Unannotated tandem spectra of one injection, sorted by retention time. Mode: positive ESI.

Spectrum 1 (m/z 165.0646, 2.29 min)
[
m=95.0482;h=100
m=123.0426;h=86
m=91.0545;h=54
m=119.0485;h=28
m=103.0529;h=9
m=123.0627;h=9
m=89.0384;h=8
m=81.0337;h=7
m=107.0616;h=7
m=120.0519;h=7
m=124.0574;h=7
m=103.0636;h=7
m=147.0618;h=6
m=137.0626;h=6
m=123.0765;h=5
m=102.0474;h=4
]

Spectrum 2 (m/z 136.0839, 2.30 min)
[
m=91.0542;h=100
m=107.0501;h=11
m=119.0489;h=11
m=92.0573;h=4
]

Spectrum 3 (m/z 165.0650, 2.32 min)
[
m=123.0434;h=100
m=95.0485;h=76
m=119.0489;h=43
m=91.0536;h=34
m=124.0490;h=15
m=147.0415;h=8
m=120.0516;h=6
m=137.0584;h=4
m=96.0575;h=4
m=109.0658;h=4
]

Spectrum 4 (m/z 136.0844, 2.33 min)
[
m=91.0541;h=100
m=119.0501;h=15
m=107.0495;h=14
m=109.0639;h=6
]

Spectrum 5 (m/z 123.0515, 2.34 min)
[
m=95.0488;h=100
m=96.0550;h=15
m=77.0383;h=10
m=93.0551;h=6
m=105.0429;h=6
m=77.0451;h=6
m=94.0397;h=5
m=102.0536;h=4
]

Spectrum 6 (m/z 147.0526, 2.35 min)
[
m=119.0505;h=100
m=91.0527;h=79
m=119.0637;h=23
m=92.0572;h=11
m=103.0551;h=9
m=84.0433;h=9
m=102.0474;h=5
m=117.0402;h=5
m=118.9508;h=5
m=119.1345;h=5
m=120.0536;h=4
]

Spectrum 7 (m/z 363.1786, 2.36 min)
[
m=182.0817;h=100
m=165.0547;h=68
m=136.0760;h=55
m=123.0442;h=31
m=119.0490;h=18
m=91.0538;h=14
m=147.0434;h=13
m=183.0851;h=10
m=182.1100;h=6
m=166.0591;h=5
m=95.0487;h=4
m=137.0810;h=4
]

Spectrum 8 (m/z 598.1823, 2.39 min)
[
m=417.0755;h=100
m=254.0111;h=30
m=418.0750;h=28
m=416.0736;h=17
m=208.0040;h=13
m=372.0682;h=12
m=182.0818;h=12
m=248.0213;h=12
m=420.0818;h=11
m=355.0782;h=10
m=468.2253;h=10
m=183.9892;h=9
m=345.0126;h=8
m=270.0197;h=8
m=335.1380;h=8
m=156.9792;h=7
m=242.0687;h=7
m=165.0673;h=7
]

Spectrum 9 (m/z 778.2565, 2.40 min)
[
m=417.0745;h=100
m=182.0804;h=56
m=598.1417;h=51
m=326.0622;h=49
m=165.0536;h=43
m=424.0984;h=31
m=621.9716;h=30
m=597.1323;h=30
m=416.0725;h=27
m=342.0152;h=27
m=426.0919;h=25
m=404.0618;h=23
m=114.0569;h=23
m=498.0661;h=23
m=468.2301;h=22
m=597.1569;h=21
m=196.0114;h=21
m=419.6569;h=19
]

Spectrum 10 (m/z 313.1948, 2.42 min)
[
m=182.0811;h=100
m=136.0754;h=72
m=165.0548;h=62
m=119.0499;h=31
m=91.0546;h=27
m=132.1022;h=23
m=123.0483;h=18
m=183.0849;h=12
m=137.0806;h=11
m=136.0930;h=11
m=86.0973;h=11
m=95.0505;h=9
m=147.0424;h=8
m=118.0642;h=7
m=123.0604;h=6
m=182.1069;h=6
m=168.0882;h=4
]

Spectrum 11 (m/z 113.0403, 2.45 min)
[
m=96.0071;h=100
m=88.0517;h=18
m=96.0199;h=16
m=95.0220;h=16
]

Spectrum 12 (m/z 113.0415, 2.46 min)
[
m=96.0076;h=100
m=95.0220;h=11
m=96.1010;h=4
]

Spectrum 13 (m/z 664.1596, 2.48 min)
[
m=136.0609;h=100
m=542.0659;h=68
m=428.0333;h=54
m=348.0669;h=46
m=524.0440;h=35
m=524.0609;h=23
m=245.0792;h=15
m=526.0717;h=14
m=232.0777;h=14
m=524.0833;h=14
m=525.0647;h=13
m=113.0342;h=12
m=250.0946;h=11
m=481.7419;h=11
m=273.0290;h=10
m=355.0970;h=9
m=97.0246;h=9
m=384.8121;h=9
]

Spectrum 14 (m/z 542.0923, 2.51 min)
[
m=295.9774;h=100
m=238.9808;h=79
m=430.0315;h=70
m=256.9757;h=55
m=219.9790;h=53
m=334.0095;h=51
m=257.9810;h=42
m=268.9865;h=38
m=255.9833;h=35
m=315.9998;h=33
m=370.0116;h=33
m=258.9823;h=33
m=224.9836;h=31
m=372.0210;h=31
m=296.9899;h=28
m=371.8960;h=26
m=263.9889;h=25
m=430.0680;h=25
]

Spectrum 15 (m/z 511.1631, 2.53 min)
[
m=267.0621;h=100
m=268.0662;h=16
m=149.9497;h=11
m=159.0246;h=11
m=278.8752;h=10
m=285.0469;h=10
m=127.9417;h=10
m=336.9677;h=10
m=380.9869;h=10
m=266.9970;h=9
m=267.0320;h=9
m=276.9485;h=9
m=324.0439;h=9
m=183.1330;h=9
m=355.9514;h=9
m=371.0693;h=9
m=419.1458;h=9
m=421.0661;h=9
]

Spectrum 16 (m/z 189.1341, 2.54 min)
[
m=84.0443;h=100
m=130.0506;h=63
m=143.1171;h=47
m=172.0953;h=31
m=153.0132;h=18
m=128.0629;h=14
m=102.0938;h=11
m=172.1091;h=10
m=97.0653;h=10
m=106.9483;h=10
m=130.0647;h=9
m=126.0355;h=8
m=145.9520;h=8
m=130.9653;h=6
m=85.0469;h=6
m=169.8752;h=5
m=84.0798;h=5
m=150.0828;h=5
]

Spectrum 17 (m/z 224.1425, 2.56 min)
[
m=91.0533;h=100
m=93.0708;h=83
m=165.0545;h=74
m=121.0669;h=28
m=95.0467;h=21
m=178.0948;h=21
m=179.1259;h=15
m=119.0485;h=12
m=163.0849;h=12
m=178.1172;h=11
m=208.1309;h=11
m=103.9756;h=11
m=122.0681;h=10
m=166.0462;h=10
m=194.0659;h=10
m=184.9689;h=10
m=90.0437;h=9
m=119.0560;h=9
]

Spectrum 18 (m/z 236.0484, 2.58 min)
[
m=176.9880;h=100
m=176.9991;h=81
m=125.0034;h=80
m=175.0302;h=52
m=164.0684;h=50
m=106.9921;h=45
m=122.0788;h=45
m=175.0173;h=42
m=193.0277;h=40
m=157.0252;h=37
m=135.9693;h=35
m=141.9529;h=35
m=123.0612;h=28
m=108.0374;h=27
m=135.9968;h=27
m=153.9501;h=27
m=104.9503;h=26
m=110.0673;h=26
]

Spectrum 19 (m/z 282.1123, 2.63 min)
[
m=218.0808;h=100
m=136.9530;h=49
m=205.0121;h=44
m=196.0080;h=40
m=188.0788;h=36
m=128.0603;h=33
m=162.0558;h=32
m=121.0436;h=26
m=197.0050;h=24
m=202.0649;h=23
m=280.0866;h=23
m=118.0576;h=22
m=121.0773;h=22
m=146.9673;h=22
m=162.9773;h=22
m=238.0744;h=22
m=118.0842;h=21
m=188.0672;h=21
]

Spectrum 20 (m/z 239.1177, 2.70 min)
[
m=110.0602;h=100
m=84.0445;h=56
m=222.0760;h=47
m=130.0502;h=34
m=175.0874;h=8
m=108.0443;h=7
m=111.0637;h=7
m=223.0799;h=7
m=176.0707;h=5
m=193.0963;h=5
m=92.0485;h=5
m=102.0547;h=4
]

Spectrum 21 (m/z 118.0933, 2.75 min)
[
m=106.9246;h=100
m=89.9391;h=93
m=91.9273;h=86
m=79.0453;h=79
m=88.9864;h=71
]

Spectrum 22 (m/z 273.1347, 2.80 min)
[
m=170.0808;h=100
m=214.0704;h=70
m=99.0053;h=68
m=214.0914;h=34
m=174.9909;h=25
m=84.0489;h=24
m=146.9580;h=24
m=96.0409;h=22
m=202.1302;h=22
m=222.9255;h=21
m=229.9999;h=21
m=167.0854;h=20
m=176.9852;h=20
m=192.9352;h=20
m=263.0505;h=20
m=100.0102;h=20
m=168.0683;h=20
m=191.1426;h=20
]

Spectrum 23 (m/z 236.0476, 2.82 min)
[
m=176.9815;h=100
m=110.0590;h=79
m=163.9760;h=51
m=177.0043;h=48
m=136.9518;h=41
m=108.0259;h=29
m=92.8986;h=26
m=175.9805;h=26
m=93.0684;h=25
m=106.9926;h=25
m=135.9700;h=25
m=150.0003;h=25
m=163.0536;h=25
m=199.9964;h=25
m=95.0698;h=24
m=128.9636;h=24
m=165.0968;h=24
m=106.0352;h=23
]

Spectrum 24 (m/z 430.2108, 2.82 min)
[
m=136.0609;h=100
m=266.1209;h=59
m=394.1640;h=58
m=277.8979;h=37
m=231.0813;h=31
m=428.1984;h=31
m=346.1455;h=30
m=348.0647;h=27
m=428.2126;h=27
m=412.1597;h=25
m=137.0701;h=24
m=313.9498;h=22
m=194.0787;h=21
m=86.0962;h=21
m=376.1528;h=19
m=418.0058;h=19
m=130.0681;h=19
m=265.0645;h=19
]

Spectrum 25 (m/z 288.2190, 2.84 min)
[
m=288.2232;h=100
m=239.0036;h=66
m=183.0999;h=64
m=98.9871;h=62
m=112.0824;h=60
m=84.0784;h=58
m=229.8977;h=58
m=155.0937;h=57
m=176.1146;h=55
m=213.9461;h=55
m=231.0318;h=55
m=242.1163;h=55
m=272.1115;h=55
m=162.0582;h=53
m=221.0028;h=49
m=225.0286;h=49
m=112.1229;h=45
m=151.0822;h=45
]

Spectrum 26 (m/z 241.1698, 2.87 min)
[
m=196.0964;h=100
m=110.0615;h=68
m=159.9661;h=53
m=147.0081;h=49
m=190.0753;h=49
m=188.0231;h=45
m=202.0997;h=45
m=116.9673;h=43
m=130.0507;h=41
m=222.0669;h=41
m=154.0489;h=39
m=121.0756;h=38
m=155.0728;h=38
m=156.9964;h=38
m=158.9725;h=38
m=159.0092;h=38
m=211.9334;h=38
m=197.1038;h=37
]

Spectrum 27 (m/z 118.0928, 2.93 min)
[
m=105.0382;h=100
m=89.0413;h=64
m=83.9198;h=36
m=102.1217;h=31
]

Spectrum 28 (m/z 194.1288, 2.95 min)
[
m=135.0434;h=100
m=107.0501;h=58
m=136.0459;h=44
m=131.0603;h=28
m=172.9476;h=18
m=95.0474;h=18
m=147.0211;h=16
m=91.0532;h=16
m=112.9658;h=15
m=170.9242;h=15
m=177.0809;h=15
m=81.0352;h=14
m=84.0293;h=12
]

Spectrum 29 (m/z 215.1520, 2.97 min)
[
m=176.9876;h=100
m=174.9890;h=49
m=194.9958;h=44
m=168.9746;h=38
m=172.9928;h=36
m=162.9715;h=33
m=185.0896;h=31
m=87.0491;h=29
m=173.0543;h=29
m=130.9776;h=28
m=170.0168;h=28
m=118.9842;h=27
m=169.0999;h=27
m=118.9725;h=27
m=130.1624;h=26
m=117.9445;h=24
m=148.9896;h=24
m=84.9481;h=22
]

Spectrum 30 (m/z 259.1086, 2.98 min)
[
m=84.0446;h=100
m=114.0914;h=58
m=159.9682;h=47
m=130.0488;h=43
m=176.9835;h=38
m=148.0598;h=34
m=131.1166;h=25
m=102.0585;h=22
m=197.1295;h=22
m=153.9584;h=20
m=167.0811;h=19
m=200.0017;h=14
m=155.1176;h=14
m=118.9432;h=13
m=130.9830;h=13
m=218.0170;h=13
m=141.9616;h=12
m=148.0773;h=10
]

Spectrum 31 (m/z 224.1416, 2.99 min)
[
m=165.0537;h=100
m=121.0641;h=55
m=93.0720;h=46
m=91.0523;h=33
m=165.0689;h=31
m=119.0502;h=30
m=165.0736;h=24
m=121.0732;h=17
m=193.1351;h=14
m=185.9591;h=13
m=93.0333;h=13
m=93.0905;h=12
m=84.9368;h=12
m=107.0750;h=11
m=163.0731;h=11
m=92.0580;h=10
m=148.9858;h=9
m=153.1230;h=9
]

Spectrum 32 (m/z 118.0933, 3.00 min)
[
m=88.9330;h=100
m=83.0526;h=94
m=86.9349;h=31
]

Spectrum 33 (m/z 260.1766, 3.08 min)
[
m=114.0919;h=100
m=197.1288;h=99
m=131.1184;h=82
m=243.1339;h=52
m=138.0919;h=31
m=155.1170;h=25
m=84.0435;h=23
m=153.9566;h=17
m=242.1542;h=13
m=176.9837;h=13
m=159.9704;h=12
m=174.9860;h=10
m=137.1059;h=8
m=243.1573;h=8
m=197.1579;h=7
m=114.1125;h=6
m=198.1281;h=6
m=141.9573;h=6
]

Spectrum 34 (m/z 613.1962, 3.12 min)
[
m=231.0440;h=100
m=484.1128;h=76
m=177.0326;h=50
m=355.0760;h=26
m=179.0463;h=25
m=232.0440;h=23
m=235.0203;h=22
m=265.0275;h=15
m=131.0464;h=14
m=231.0701;h=13
m=185.0366;h=12
m=130.0513;h=10
m=199.0704;h=9
m=485.1150;h=9
m=484.1483;h=9
m=155.0833;h=9
m=355.0916;h=9
m=595.1436;h=9
]

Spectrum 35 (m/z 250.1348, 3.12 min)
[
m=121.0764;h=100
m=216.0673;h=35
m=190.9966;h=34
m=212.9553;h=34
m=143.9523;h=33
m=207.9917;h=33
m=178.2276;h=29
m=181.0858;h=29
m=137.9461;h=28
m=204.1286;h=28
m=147.1362;h=27
m=211.0251;h=27
m=222.0053;h=27
m=168.0643;h=26
m=178.9661;h=26
m=178.9886;h=26
m=181.0363;h=26
m=97.0095;h=25
]

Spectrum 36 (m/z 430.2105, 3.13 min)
[
m=250.1185;h=100
m=121.0758;h=38
m=266.1131;h=25
m=232.1077;h=21
m=137.0720;h=18
m=84.0435;h=7
m=203.0802;h=6
m=136.0632;h=6
m=348.0723;h=5
m=267.1151;h=4
m=250.0920;h=4
]

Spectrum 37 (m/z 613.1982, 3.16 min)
[
m=231.0438;h=100
m=484.1161;h=70
m=177.0334;h=61
m=235.0200;h=33
m=355.0744;h=32
m=179.0486;h=17
m=185.0377;h=16
m=265.0305;h=14
m=232.0467;h=12
m=485.1259;h=11
m=131.0447;h=11
m=199.0722;h=10
m=613.2016;h=9
m=538.1223;h=9
m=288.0644;h=8
m=538.1385;h=8
m=595.1366;h=8
m=231.0771;h=7
]

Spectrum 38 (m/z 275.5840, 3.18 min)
[
m=176.9851;h=100
m=203.0019;h=56
m=194.9948;h=39
m=158.9733;h=26
m=203.0222;h=17
m=177.0185;h=14
m=236.0352;h=12
m=206.0422;h=11
m=88.9671;h=11
m=100.9684;h=10
m=174.9957;h=10
m=132.0537;h=10
m=174.9848;h=10
m=148.9908;h=9
m=234.0371;h=9
m=153.9520;h=8
m=116.9455;h=8
m=196.0028;h=8
]

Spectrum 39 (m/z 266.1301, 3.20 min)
[
m=137.0718;h=100
m=175.0861;h=91
m=84.0442;h=79
m=92.0485;h=59
m=203.0822;h=56
m=130.0489;h=49
m=121.0524;h=41
m=120.0432;h=33
m=147.0912;h=31
m=132.0710;h=18
m=248.1096;h=18
m=93.0571;h=15
m=138.0748;h=13
m=130.0603;h=11
m=204.0878;h=9
m=221.0912;h=9
m=249.0818;h=8
m=131.0627;h=8
]

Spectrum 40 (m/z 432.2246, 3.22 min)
[
m=250.1177;h=100
m=121.0763;h=44
m=232.1069;h=32
m=251.1253;h=14
m=187.0865;h=10
m=186.1024;h=8
m=233.1100;h=5
m=232.1383;h=5
m=252.1236;h=5
m=84.0436;h=4
]

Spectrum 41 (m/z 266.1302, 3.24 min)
[
m=137.0706;h=100
m=175.0855;h=63
m=84.0439;h=53
m=92.0493;h=52
m=203.0820;h=40
m=120.0433;h=36
m=130.0493;h=30
m=121.0515;h=19
m=147.0909;h=16
m=248.1031;h=14
m=109.0763;h=10
m=249.0886;h=9
m=130.0641;h=8
m=130.0686;h=8
m=204.0867;h=8
m=176.0905;h=7
m=138.0746;h=6
m=131.0598;h=6
]

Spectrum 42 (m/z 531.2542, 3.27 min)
[
m=266.1129;h=100
m=137.0718;h=17
m=175.0858;h=11
m=203.0809;h=11
m=267.1139;h=8
m=84.0445;h=4
]

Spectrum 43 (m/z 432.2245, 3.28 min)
[
m=250.1178;h=100
m=232.1072;h=40
m=121.0761;h=39
m=251.1245;h=16
m=233.0909;h=8
m=187.0864;h=7
m=104.0479;h=6
m=250.1502;h=6
m=233.1082;h=6
m=430.1808;h=5
m=252.1239;h=4
]

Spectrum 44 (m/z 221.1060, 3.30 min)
[
m=175.0873;h=100
m=132.0506;h=67
m=158.0584;h=54
m=132.0429;h=54
m=103.0519;h=51
m=158.0762;h=50
m=91.0530;h=45
m=130.0699;h=43
m=157.0732;h=42
m=104.0636;h=38
m=153.9552;h=35
m=136.9499;h=33
m=154.9508;h=27
m=203.0813;h=25
m=118.9424;h=20
m=187.0923;h=20
m=149.0232;h=19
m=201.1063;h=17
]

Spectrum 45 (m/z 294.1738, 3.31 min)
[
m=276.1443;h=100
m=258.1306;h=56
m=230.1377;h=50
m=248.1463;h=16
m=174.1131;h=13
m=210.1123;h=12
m=220.0805;h=11
m=258.1560;h=11
m=277.1459;h=11
m=259.1381;h=10
m=231.1401;h=10
m=86.0941;h=9
m=143.0601;h=9
m=212.1250;h=8
m=279.1513;h=6
m=253.8993;h=6
m=87.0334;h=5
m=96.0409;h=5
]

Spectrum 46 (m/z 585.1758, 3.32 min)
[
m=266.1098;h=100
m=449.0709;h=62
m=567.1361;h=56
m=203.0823;h=54
m=274.0915;h=53
m=449.0524;h=42
m=200.9956;h=41
m=94.0640;h=40
m=244.9985;h=39
m=248.1054;h=39
m=146.0103;h=39
m=420.1005;h=36
m=448.0824;h=33
m=439.3925;h=30
m=247.0119;h=28
m=135.0487;h=27
m=183.9646;h=27
m=250.0333;h=27
]

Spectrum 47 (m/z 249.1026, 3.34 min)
[
m=175.0879;h=100
m=247.1731;h=43
m=203.0818;h=42
m=202.1025;h=41
m=167.9719;h=39
m=105.0352;h=37
m=121.0718;h=36
m=145.0896;h=29
m=176.1186;h=28
m=88.0216;h=27
m=174.1010;h=27
m=208.0028;h=26
m=130.0646;h=25
m=212.0849;h=25
m=212.9486;h=25
m=148.9597;h=24
m=156.0694;h=24
m=83.0610;h=23
]

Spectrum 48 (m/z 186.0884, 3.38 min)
[
m=140.0724;h=100
m=112.0770;h=58
m=141.0850;h=38
m=150.9561;h=35
m=148.9604;h=29
m=134.9632;h=28
m=140.0939;h=19
m=95.0503;h=19
m=119.0426;h=19
m=102.9649;h=14
m=135.0576;h=14
m=146.9635;h=14
m=163.9638;h=13
m=99.0740;h=13
m=113.0976;h=13
m=170.0827;h=12
m=112.0613;h=10
m=89.9522;h=9
]

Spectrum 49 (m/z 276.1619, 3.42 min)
[
m=176.9838;h=100
m=203.0030;h=24
m=194.9935;h=20
m=149.0220;h=20
m=158.9748;h=16
m=148.9912;h=12
m=136.9516;h=11
m=236.0377;h=11
m=132.9950;h=8
m=153.9524;h=8
m=258.1306;h=7
m=174.9868;h=6
m=177.9946;h=6
m=167.0013;h=6
m=183.0391;h=6
m=219.0654;h=5
m=130.9799;h=5
m=118.9511;h=5
]

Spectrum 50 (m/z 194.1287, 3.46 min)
[
m=107.0496;h=100
m=135.0438;h=63
m=131.9640;h=22
m=179.0316;h=20
m=107.0734;h=20
m=135.0594;h=20
m=194.1247;h=18
m=121.0789;h=16
m=151.9829;h=16
m=94.0486;h=16
m=106.9894;h=15
m=138.0647;h=15
m=109.9180;h=10
m=180.9251;h=6
]

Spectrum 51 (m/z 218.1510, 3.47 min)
[
m=176.9827;h=100
m=158.9753;h=37
m=148.9909;h=27
m=132.9953;h=24
m=159.9700;h=23
m=135.9468;h=17
m=194.9989;h=15
m=132.9876;h=15
m=159.0700;h=15
m=100.9668;h=13
m=177.9889;h=12
m=179.0180;h=12
m=77.0344;h=9
m=87.0448;h=9
m=159.0602;h=9
m=84.9594;h=9
m=164.9630;h=9
m=134.0136;h=8
]

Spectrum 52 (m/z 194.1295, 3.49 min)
[
m=135.0445;h=100
m=135.0379;h=81
m=107.0482;h=48
m=138.0712;h=23
m=165.0436;h=21
m=107.0591;h=17
m=136.0486;h=17
m=139.8693;h=17
m=141.0777;h=16
m=172.9556;h=15
m=130.0961;h=15
m=97.0276;h=14
m=149.9122;h=12
m=180.0778;h=12
m=166.9568;h=11
m=107.1415;h=9
m=94.8907;h=8
m=107.0813;h=8
]

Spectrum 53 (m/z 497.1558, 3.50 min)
[
m=479.1075;h=100
m=415.0869;h=92
m=433.1033;h=85
m=451.1281;h=63
m=307.1126;h=59
m=244.0802;h=50
m=305.1008;h=47
m=443.0764;h=42
m=433.1173;h=40
m=206.0930;h=34
m=338.9263;h=34
m=427.2581;h=34
m=433.1352;h=34
m=197.0930;h=33
m=292.0286;h=33
m=405.1272;h=31
m=136.0647;h=30
m=311.9431;h=30
]

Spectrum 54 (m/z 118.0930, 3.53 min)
[
m=88.9359;h=100
m=99.9551;h=97
m=107.9496;h=97
m=114.8725;h=38
]

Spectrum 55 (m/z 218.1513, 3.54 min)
[
m=85.0273;h=100
m=176.9864;h=45
m=132.9945;h=31
m=148.9902;h=28
m=85.0440;h=23
m=85.0370;h=23
m=136.9527;h=22
m=159.0673;h=17
m=153.9577;h=15
m=158.9744;h=15
m=88.9677;h=13
m=144.1001;h=13
m=118.9426;h=13
m=134.9740;h=11
m=195.0006;h=10
m=100.9692;h=10
m=150.9787;h=9
m=144.9809;h=8
]

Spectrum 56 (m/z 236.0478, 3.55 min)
[
m=176.9834;h=100
m=125.0057;h=42
m=193.0321;h=33
m=135.9451;h=21
m=148.0195;h=19
m=106.9910;h=17
m=202.1192;h=17
m=108.9667;h=16
m=117.9578;h=15
m=120.9560;h=15
m=152.9980;h=15
m=176.0171;h=15
m=179.0070;h=14
m=154.9641;h=14
m=158.9706;h=14
m=191.0008;h=14
m=179.0665;h=13
m=177.0035;h=13
]

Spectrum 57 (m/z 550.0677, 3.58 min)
[
m=316.0382;h=100
m=416.0535;h=79
m=460.0333;h=34
m=416.0846;h=32
m=292.0417;h=28
m=355.9081;h=28
m=303.9514;h=23
m=227.0147;h=23
m=315.0792;h=23
m=328.1019;h=23
m=435.9913;h=23
m=473.0588;h=23
m=473.7783;h=23
m=506.0529;h=23
m=118.0859;h=22
m=157.9897;h=22
m=196.0928;h=22
m=400.0745;h=22
]

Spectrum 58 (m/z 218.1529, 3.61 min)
[
m=176.9857;h=100
m=85.0282;h=68
m=148.9899;h=66
m=158.9786;h=45
m=136.9507;h=44
m=132.9941;h=42
m=136.9576;h=38
m=175.0426;h=32
m=118.9842;h=29
m=130.9994;h=28
m=162.9715;h=27
m=169.0382;h=24
m=88.9648;h=21
m=125.9599;h=19
m=183.0274;h=18
m=149.0195;h=18
m=183.0584;h=18
m=164.9866;h=17
]

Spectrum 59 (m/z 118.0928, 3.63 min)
[
m=105.0381;h=100
m=112.0483;h=87
m=80.8988;h=46
m=71.0114;h=35
m=94.9399;h=35
]

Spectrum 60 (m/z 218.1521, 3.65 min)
[
m=176.9842;h=100
m=132.9932;h=82
m=148.9897;h=82
m=136.9531;h=70
m=85.0290;h=66
m=162.9684;h=26
m=194.9947;h=24
m=130.9801;h=23
m=116.9603;h=21
m=90.9460;h=20
m=153.9686;h=20
m=118.9446;h=20
m=134.9812;h=20
m=132.9559;h=19
m=208.0491;h=18
m=133.9604;h=18
m=156.0121;h=18
m=115.0071;h=17
]

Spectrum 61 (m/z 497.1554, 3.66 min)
[
m=479.1129;h=100
m=415.0924;h=68
m=180.0685;h=30
m=244.1011;h=29
m=433.1022;h=28
m=305.1000;h=26
m=244.0845;h=24
m=387.1007;h=22
m=425.4532;h=21
m=463.8249;h=19
m=320.0596;h=19
m=324.0908;h=17
m=243.0629;h=16
m=224.0537;h=16
m=343.1101;h=16
m=451.1245;h=16
m=323.0829;h=15
m=433.0842;h=15
]

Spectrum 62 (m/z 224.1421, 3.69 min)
[
m=165.0551;h=100
m=91.0538;h=64
m=93.0730;h=58
m=119.0504;h=31
m=91.0612;h=25
m=166.0541;h=23
m=165.0661;h=23
m=121.0587;h=22
m=122.0699;h=22
m=103.0545;h=20
m=165.0830;h=15
m=149.0213;h=13
m=166.0758;h=13
m=92.0595;h=12
m=167.0617;h=12
m=132.9965;h=12
m=181.0940;h=12
m=193.9828;h=11
]

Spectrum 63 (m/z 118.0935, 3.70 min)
[
m=111.0604;h=100
m=87.0034;h=87
m=91.0561;h=73
m=91.0707;h=65
m=86.9063;h=27
]

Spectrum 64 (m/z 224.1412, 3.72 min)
[
m=165.0567;h=100
m=91.0549;h=73
m=121.0645;h=58
m=93.0705;h=57
m=178.1246;h=22
m=166.0551;h=14
m=163.0372;h=11
m=180.0347;h=11
m=208.1176;h=10
m=119.0510;h=10
m=199.0061;h=9
m=134.9883;h=9
m=110.0609;h=9
m=92.0888;h=9
m=143.9560;h=9
m=181.0096;h=9
m=118.0659;h=8
m=176.1694;h=8
]

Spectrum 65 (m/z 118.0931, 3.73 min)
[
m=99.0008;h=100
m=114.0520;h=97
m=92.0609;h=83
m=80.0008;h=37
]

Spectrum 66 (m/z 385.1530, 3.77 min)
[
m=136.0612;h=100
m=134.0280;h=45
m=250.0751;h=32
m=88.0215;h=19
m=137.0646;h=8
m=89.0240;h=8
m=134.0402;h=7
m=202.0993;h=6
m=294.8661;h=6
m=89.9391;h=5
m=223.0462;h=5
m=267.0020;h=5
m=211.0540;h=5
m=260.0736;h=5
m=334.8326;h=5
m=283.9908;h=4
m=78.9691;h=4
m=201.0912;h=4
]

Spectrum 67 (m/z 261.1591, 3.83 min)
[
m=86.0944;h=100
m=153.9558;h=94
m=159.9693;h=90
m=176.9864;h=76
m=177.9795;h=64
m=158.9736;h=61
m=177.9859;h=53
m=135.9527;h=52
m=121.0630;h=42
m=153.9900;h=34
m=158.9146;h=32
m=90.9480;h=31
m=179.0276;h=29
m=224.0949;h=28
m=105.0366;h=27
m=197.1038;h=27
m=113.9670;h=26
m=194.9947;h=26
]

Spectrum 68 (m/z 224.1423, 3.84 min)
[
m=165.0573;h=100
m=91.0535;h=96
m=121.0639;h=45
m=93.0701;h=44
m=149.0195;h=17
m=119.0484;h=16
m=166.0592;h=16
m=95.0470;h=15
m=80.0584;h=10
m=157.0770;h=10
m=201.9735;h=10
m=98.1042;h=9
m=148.0624;h=9
m=121.0284;h=9
m=102.0459;h=9
m=135.0683;h=9
m=90.0451;h=8
m=100.0807;h=8
]

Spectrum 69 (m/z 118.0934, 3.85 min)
[
m=105.0397;h=100
]

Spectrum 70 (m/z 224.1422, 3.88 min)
[
m=165.0562;h=100
m=91.0547;h=61
m=93.0691;h=56
m=121.0629;h=36
m=94.0723;h=31
m=119.0535;h=28
m=166.0571;h=24
m=122.0696;h=17
m=89.0390;h=16
m=222.1171;h=16
m=121.0812;h=13
m=153.9535;h=11
m=166.9509;h=11
m=77.0451;h=10
m=161.0600;h=10
m=136.0575;h=10
m=77.0384;h=9
m=103.0753;h=9
]

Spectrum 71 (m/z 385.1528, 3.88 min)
[
m=136.0630;h=100
m=134.0280;h=76
m=88.0214;h=68
m=250.0743;h=39
m=135.0283;h=9
m=325.0146;h=8
m=232.0679;h=7
m=137.0611;h=6
m=250.0987;h=6
m=135.0488;h=6
m=111.0927;h=6
m=231.0062;h=6
m=305.0412;h=6
m=301.0838;h=5
m=306.0393;h=5
m=101.0678;h=5
m=259.0353;h=5
m=283.1092;h=5
]

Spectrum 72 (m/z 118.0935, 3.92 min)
[
m=82.9425;h=100
m=103.9147;h=100
m=79.0112;h=83
]

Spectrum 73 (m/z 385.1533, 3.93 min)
[
m=134.0256;h=100
m=136.0634;h=81
m=88.0228;h=42
m=250.0711;h=19
m=296.0528;h=18
m=250.0825;h=17
m=135.0452;h=15
m=137.0987;h=15
m=351.1330;h=14
m=266.8894;h=14
m=322.0491;h=14
m=226.9409;h=13
m=314.9162;h=13
m=304.9610;h=13
m=274.9141;h=13
m=85.0455;h=12
m=136.0218;h=12
m=226.0655;h=12
]

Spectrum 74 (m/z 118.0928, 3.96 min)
[
m=100.0837;h=100
m=114.0471;h=89
m=107.9464;h=83
m=110.9879;h=58
m=91.9552;h=44
m=92.0374;h=36
]
